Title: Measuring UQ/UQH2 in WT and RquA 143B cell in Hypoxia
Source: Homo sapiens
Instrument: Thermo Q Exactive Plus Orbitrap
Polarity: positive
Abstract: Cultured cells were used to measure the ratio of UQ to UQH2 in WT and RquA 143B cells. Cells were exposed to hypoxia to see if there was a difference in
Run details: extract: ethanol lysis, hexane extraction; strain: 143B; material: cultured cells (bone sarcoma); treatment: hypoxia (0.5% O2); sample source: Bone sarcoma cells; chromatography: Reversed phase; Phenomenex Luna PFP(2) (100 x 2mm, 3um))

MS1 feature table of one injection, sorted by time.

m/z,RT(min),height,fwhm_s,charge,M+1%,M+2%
782.055,0.02,4.3e4,2,-,-,-
678.624,0.02,3.9e4,1,-,-,-
746.386,0.02,6.8e4,2,-,-,-
747.329,0.02,4.4e4,1,-,-,-
761.819,0.02,8.8e4,1,-,-,-
631.624,0.02,4.7e4,4,-,-,-
789.043,0.03,4.6e4,1,-,-,-
786.123,0.03,3.8e4,2,-,-,-
870.550,0.03,5.1e4,3,-,-,-
663.445,0.04,9.1e4,1,-,-,-
768.045,0.04,5.3e4,2,-,-,-
846.522,0.04,5.1e4,0,-,-,-
767.055,0.05,4.7e4,4,-,-,-
775.038,0.05,3.7e4,1,-,-,-
804.548,0.05,1.0e5,4,-,-,-
840.665,0.05,9.6e4,1,-,-,-
629.546,0.05,4.1e4,5,-,-,-
760.063,0.05,3.8e4,1,-,-,-
728.529,0.06,4.9e4,1,-,-,-
807.597,0.06,8.1e4,5,-,-,-
664.465,0.06,5.1e4,1,-,-,-
789.051,0.06,4.9e4,5,-,-,-
776.560,0.06,1.3e5,1,-,-,-
690.520,0.07,1.0e5,2,-,-,-
802.065,0.07,4.3e4,6,-,-,-
861.497,0.07,7.8e4,1,-,-,-
846.659,0.07,5.0e4,3,-,-,-
735.475,0.07,4.5e4,1,-,-,-
791.570,0.07,6.4e4,1,-,-,-
804.679,0.08,5.1e4,2,-,-,-
738.540,0.08,3.9e4,1,-,-,-
776.573,0.08,1.4e5,1,-,-,-
843.713,0.08,6.2e4,3,-,-,-
794.062,0.08,4.9e4,3,-,-,-
843.689,0.08,6.1e4,1,-,-,-
828.685,0.08,1.0e5,5,-,-,-
777.660,0.09,5.2e4,2,-,-,-
845.541,0.09,5.0e4,1,-,-,-
631.625,0.09,3.9e4,1,-,-,-
740.538,0.09,1.1e5,18,1,47,-
844.673,0.09,7.4e4,1,-,-,-
787.372,0.09,6.9e4,3,-,-,-
888.534,0.09,4.9e4,1,-,-,-
854.557,0.09,4.2e4,1,-,-,-
791.570,0.09,8.1e4,1,-,-,-
870.545,0.09,3.7e4,1,-,-,-
691.537,0.10,5.1e4,7,-,-,-
786.123,0.10,3.7e4,2,-,-,-
782.053,0.10,4.2e4,1,-,-,-
760.957,0.11,9.6e4,2,-,-,-
777.547,0.11,8.6e4,1,-,-,-
861.515,0.11,6.7e4,2,-,-,-
888.537,0.11,4.4e4,0,-,-,-
804.557,0.11,7.1e4,2,-,-,-
841.710,0.12,4.9e4,1,-,-,-
765.604,0.12,5.1e4,1,-,-,-
628.540,0.13,6.6e4,2,-,-,-
791.570,0.13,8.3e4,1,-,-,-
775.034,0.13,4.4e4,5,-,-,-
785.081,0.13,4.1e4,2,-,-,-
787.303,0.13,7.7e4,6,-,-,-
846.519,0.13,5.1e4,3,-,-,-
888.539,0.13,4.8e4,1,-,-,-
902.552,0.13,4.7e4,3,-,-,-
886.528,0.13,8.5e4,2,-,-,-
776.563,0.14,1.7e5,3,-,-,-
760.057,0.14,6.6e4,5,-,-,-
783.063,0.14,6.1e4,1,-,-,-
848.650,0.14,9.5e4,6,-,-,-
804.678,0.14,6.7e4,3,-,-,-
767.054,0.14,5.1e4,7,-,-,-
684.208,0.14,4.7e4,2,-,-,-
708.557,0.14,8.0e4,22,-,-,-
865.648,0.14,1.0e5,2,-,-,-
844.536,0.14,1.0e5,3,-,-,-
804.550,0.14,1.0e5,3,-,-,-
861.492,0.14,9.2e4,2,-,-,-
787.372,0.14,7.8e4,1,-,-,-
782.061,0.14,3.9e4,1,-,-,-
690.531,0.14,1.1e5,4,-,-,-
827.681,0.14,8.6e4,2,-,-,-
844.682,0.14,8.6e4,7,-,-,-
791.562,0.14,8.4e4,2,-,-,-
778.561,0.14,8.1e4,7,-,-,-
728.537,0.14,7.0e4,10,-,-,-
760.136,0.14,6.6e4,14,-,-,-
741.544,0.14,5.8e4,3,-,-,-
738.550,0.14,5.4e4,2,-,-,-
653.552,0.14,3.8e4,5,-,-,-
870.549,0.15,5.5e4,4,-,-,-
894.685,0.15,4.5e4,1,-,-,-
885.543,0.15,5.9e4,2,-,-,-
846.662,0.15,4.9e4,3,-,-,-
610.187,0.15,3.9e4,3,-,-,-
843.693,0.16,7.5e4,2,-,-,-
850.535,0.16,4.8e4,1,-,-,-
871.552,0.16,4.2e4,2,-,-,-
851.685,0.16,1.3e5,3,-,-,-
845.537,0.16,6.3e4,3,-,-,-
628.532,0.16,7.3e4,1,-,-,-
